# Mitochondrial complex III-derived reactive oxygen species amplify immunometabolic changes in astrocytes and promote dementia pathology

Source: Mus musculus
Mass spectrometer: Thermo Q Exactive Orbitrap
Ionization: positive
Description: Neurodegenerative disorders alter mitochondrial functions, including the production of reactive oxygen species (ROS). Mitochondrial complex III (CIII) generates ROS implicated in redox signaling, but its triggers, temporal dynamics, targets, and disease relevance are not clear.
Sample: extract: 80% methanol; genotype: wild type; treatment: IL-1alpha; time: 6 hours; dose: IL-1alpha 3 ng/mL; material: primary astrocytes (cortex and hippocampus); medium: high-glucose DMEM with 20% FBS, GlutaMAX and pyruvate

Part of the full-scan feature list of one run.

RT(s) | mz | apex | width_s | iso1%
602 | 281.088 | 1.2e5 | 8 | -
602 | 262.077 | 1.1e5 | 17 | -
602 | 442.158 | 1.1e5 | 13 | -
602 | 287.145 | 9.8e4 | 5 | -
602 | 137.051 | 8.0e4 | 8 | -
602 | 319.574 | 7.3e4 | 7 | -
602 | 230.139 | 4.2e4 | 8 | -
602 | 127.050 | 3.4e4 | 14 | -
602 | 195.085 | 3.2e4 | 8 | -
603 | 468.140 | 3.1e5 | 9 | 11
603 | 243.082 | 2.1e5 | 14 | -
603 | 252.077 | 2.0e5 | 9 | -
603 | 576.187 | 1.2e5 | 7 | -
603 | 330.114 | 1.2e5 | 5 | -
603 | 810.597 | 8.7e4 | 11 | -
603 | 343.083 | 4.4e4 | 12 | -
603 | 233.062 | 4.2e4 | 6 | -
604 | 230.095 | 2.8e5 | 12 | -
604 | 405.208 | 1.8e5 | 12 | -
604 | 648.203 | 1.5e5 | 8 | -
604 | 235.079 | 1.4e5 | 8 | -
604 | 262.128 | 1.4e5 | 8 | -
604 | 302.119 | 1.2e5 | 11 | -
604 | 662.220 | 1.1e5 | 8 | 38
604 | 341.107 | 1.1e5 | 8 | -
604 | 612.199 | 9.6e4 | 6 | -
604 | 204.098 | 7.8e4 | 6 | -
604 | 230.078 | 7.5e4 | 5 | -
604 | 283.074 | 6.6e4 | 15 | -
604 | 201.054 | 3.4e4 | 12 | -
605 | 125.071 | 3.6e5 | 25 | -
605 | 322.097 | 3.5e5 | 18 | 25
605 | 218.113 | 2.0e5 | 18 | -
605 | 359.069 | 1.9e5 | 9 | -
605 | 218.149 | 1.6e5 | 11 | -
605 | 401.135 | 1.5e5 | 9 | -
605 | 238.067 | 1.5e5 | 19 | -
605 | 511.235 | 1.4e5 | 7 | -
605 | 734.567 | 1.2e5 | 9 | 33
605 | 400.636 | 1.2e5 | 8 | -
605 | 543.175 | 1.2e5 | 8 | -
605 | 112.087 | 1.1e5 | 7 | -
605 | 97.076 | 1.1e5 | 25 | -
605 | 140.068 | 1.1e5 | 7 | -
605 | 272.108 | 1.0e5 | 14 | -
605 | 272.085 | 8.1e4 | 9 | -
605 | 123.040 | 7.9e4 | 14 | -
605 | 98.060 | 7.9e4 | 7 | -
605 | 132.091 | 7.8e4 | 13 | -
605 | 462.141 | 7.8e4 | 9 | -
605 | 462.156 | 7.6e4 | 9 | -
605 | 127.039 | 7.2e4 | 8 | -
605 | 332.604 | 3.9e4 | 6 | -
605 | 355.096 | 3.9e4 | 11 | -
605 | 471.149 | 3.4e4 | 7 | -
605 | 155.010 | 3.2e4 | 11 | -
606 | 199.056 | 3.9e5 | 19 | -
606 | 194.032 | 3.4e5 | 17 | -
606 | 147.112 | 3.1e5 | 15 | -
606 | 418.121 | 3.0e5 | 9 | -
606 | 82.052 | 3.0e5 | 8 | -
606 | 213.071 | 2.8e5 | 17 | -
606 | 121.062 | 2.7e5 | 11 | -
606 | 392.104 | 2.5e5 | 15 | 30
606 | 760.583 | 2.4e5 | 26 | 54
606 | 362.155 | 2.1e5 | 12 | -
606 | 217.066 | 2.0e5 | 8 | -
606 | 320.217 | 2.0e5 | 20 | -
606 | 164.091 | 1.6e5 | 11 | -
606 | 331.606 | 1.5e5 | 6 | -
606 | 344.089 | 1.3e5 | 16 | -
606 | 781.297 | 1.2e5 | 6 | -
606 | 111.068 | 1.1e5 | 11 | -
606 | 216.065 | 1.1e5 | 12 | -
606 | 383.115 | 1.0e5 | 12 | -
606 | 521.177 | 9.4e4 | 11 | -
606 | 115.086 | 9.3e4 | 12 | -
606 | 402.629 | 9.0e4 | 9 | -
606 | 535.235 | 9.0e4 | 8 | -
606 | 424.129 | 8.4e4 | 9 | -
606 | 786.598 | 6.5e4 | 21 | -
608 | 244.078 | 2.9e5 | 14 | -
608 | 120.062 | 2.7e5 | 11 | -
608 | 120.071 | 2.6e5 | 11 | -
608 | 91.052 | 1.9e5 | 14 | -
608 | 143.081 | 1.6e5 | 9 | -
608 | 488.177 | 1.2e5 | 11 | -
608 | 297.104 | 8.7e4 | 8 | -
608 | 500.111 | 8.2e4 | 9 | -
608 | 366.115 | 7.1e4 | 9 | -
608 | 253.078 | 5.3e4 | 11 | -
609 | 260.123 | 2.6e5 | 11 | -
609 | 367.065 | 1.2e5 | 14 | -
609 | 331.614 | 8.9e4 | 8 | -
609 | 331.054 | 7.5e4 | 9 | -
609 | 127.086 | 6.7e4 | 4 | -
609 | 363.124 | 5.4e4 | 8 | -
609 | 136.112 | 4.9e4 | 16 | -
609 | 308.114 | 4.6e4 | 12 | -
609 | 365.202 | 4.5e4 | 6 | -
610 | 177.123 | 3.1e5 | 17 | -
610 | 407.074 | 3.0e5 | 15 | -
610 | 269.039 | 1.8e5 | 8 | -
610 | 228.082 | 1.3e5 | 14 | -
610 | 156.025 | 1.2e5 | 14 | -
610 | 384.109 | 1.1e5 | 12 | -
610 | 782.567 | 1.0e5 | 8 | -
610 | 139.050 | 1.0e5 | 33 | -
610 | 156.097 | 8.9e4 | 14 | -
610 | 420.074 | 8.8e4 | 9 | -
610 | 502.161 | 7.6e4 | 17 | -
610 | 590.195 | 6.7e4 | 8 | -
610 | 219.026 | 6.5e4 | 14 | -
610 | 171.095 | 6.5e4 | 19 | -
610 | 120.090 | 5.8e4 | 19 | -
610 | 215.157 | 5.4e4 | 11 | -
610 | 140.070 | 5.4e4 | 19 | -
610 | 333.114 | 5.1e4 | 9 | -
610 | 158.029 | 4.9e4 | 10 | -
610 | 231.082 | 4.4e4 | 8 | -
610 | 381.135 | 3.2e4 | 7 | -
611 | 272.017 | 1.9e5 | 19 | -
611 | 274.012 | 8.9e4 | 13 | -
611 | 389.047 | 5.8e4 | 11 | -
611 | 369.061 | 4.1e4 | 13 | -
612 | 120.073 | 8.1e4 | 15 | -
612 | 248.054 | 6.0e4 | 10 | -
612 | 176.092 | 5.9e4 | 14 | -
612 | 392.287 | 5.0e4 | 18 | -
612 | 383.103 | 4.1e4 | 6 | -
614 | 511.155 | 2.2e5 | 10 | 25
614 | 146.081 | 1.3e5 | 33 | -
614 | 364.120 | 9.1e4 | 7 | -
614 | 236.072 | 8.8e4 | 6 | -
614 | 90.059 | 7.6e4 | 14 | -
614 | 240.095 | 7.0e4 | 8 | -
614 | 179.056 | 6.3e4 | 13 | -
614 | 406.078 | 5.9e4 | 10 | -
614 | 184.096 | 5.6e4 | 12 | -
614 | 93.045 | 5.4e4 | 13 | -
614 | 122.060 | 4.8e4 | 21 | -
614 | 118.081 | 4.8e4 | 6 | -
614 | 408.078 | 4.7e4 | 8 | -
614 | 164.143 | 4.1e4 | 16 | -
614 | 172.116 | 4.1e4 | 7 | -
614 | 125.107 | 4.0e4 | 12 | -
614 | 184.062 | 3.7e4 | 8 | -
614 | 146.117 | 3.6e4 | 10 | -
615 | 175.119 | 3.7e5 | 19 | -
615 | 196.063 | 3.0e5 | 14 | -
615 | 406.131 | 2.3e5 | 15 | 20
615 | 287.065 | 2.0e5 | 7 | -
615 | 250.050 | 1.9e5 | 17 | -
615 | 389.098 | 1.4e5 | 10 | -
615 | 467.136 | 1.1e5 | 11 | -
615 | 302.134 | 8.9e4 | 11 | -
615 | 321.015 | 7.1e4 | 6 | -
615 | 309.047 | 6.8e4 | 8 | -
615 | 218.045 | 6.3e4 | 7 | -
615 | 207.028 | 5.9e4 | 7 | -
615 | 810.130 | 5.3e4 | 8 | -
615 | 360.073 | 4.9e4 | 8 | -
615 | 181.162 | 4.9e4 | 16 | -
615 | 323.082 | 4.9e4 | 8 | -
615 | 142.035 | 4.9e4 | 8 | -
615 | 349.031 | 4.8e4 | 7 | -
615 | 127.058 | 3.6e4 | 10 | -
616 | 312.059 | 3.6e5 | 7 | 15
616 | 350.035 | 2.4e5 | 6 | -
616 | 307.025 | 1.3e5 | 10 | -
616 | 338.992 | 1.2e5 | 7 | -
616 | 351.068 | 9.9e4 | 11 | -
616 | 270.999 | 8.9e4 | 8 | -
616 | 495.074 | 6.5e4 | 7 | -
616 | 788.613 | 6.2e4 | 6 | -
616 | 278.124 | 5.9e4 | 7 | -
616 | 284.039 | 5.4e4 | 6 | -
616 | 244.066 | 5.0e4 | 8 | -
616 | 112.050 | 4.5e4 | 13 | -
616 | 185.092 | 4.5e4 | 18 | -
616 | 367.164 | 4.3e4 | 15 | -
616 | 134.071 | 4.2e4 | 8 | -
616 | 481.023 | 4.2e4 | 5 | -
616 | 117.102 | 3.8e4 | 14 | -
616 | 168.102 | 3.8e4 | 7 | -
616 | 579.149 | 3.2e4 | 6 | -
617 | 171.112 | 3.8e5 | 23 | -
617 | 247.166 | 3.2e5 | 32 | -
617 | 128.070 | 2.8e5 | 17 | -
617 | 72.081 | 2.8e5 | 18 | -
617 | 282.042 | 2.8e5 | 7 | -
617 | 154.044 | 2.6e5 | 8 | -
617 | 170.092 | 2.3e5 | 23 | -
617 | 111.055 | 2.3e5 | 25 | -
617 | 130.159 | 2.3e5 | 46 | -
617 | 230.186 | 2.3e5 | 7 | -
617 | 138.066 | 2.2e5 | 17 | -
617 | 194.117 | 2.1e5 | 26 | -
617 | 273.036 | 9.3e4 | 7 | -
617 | 151.096 | 6.8e4 | 8 | -
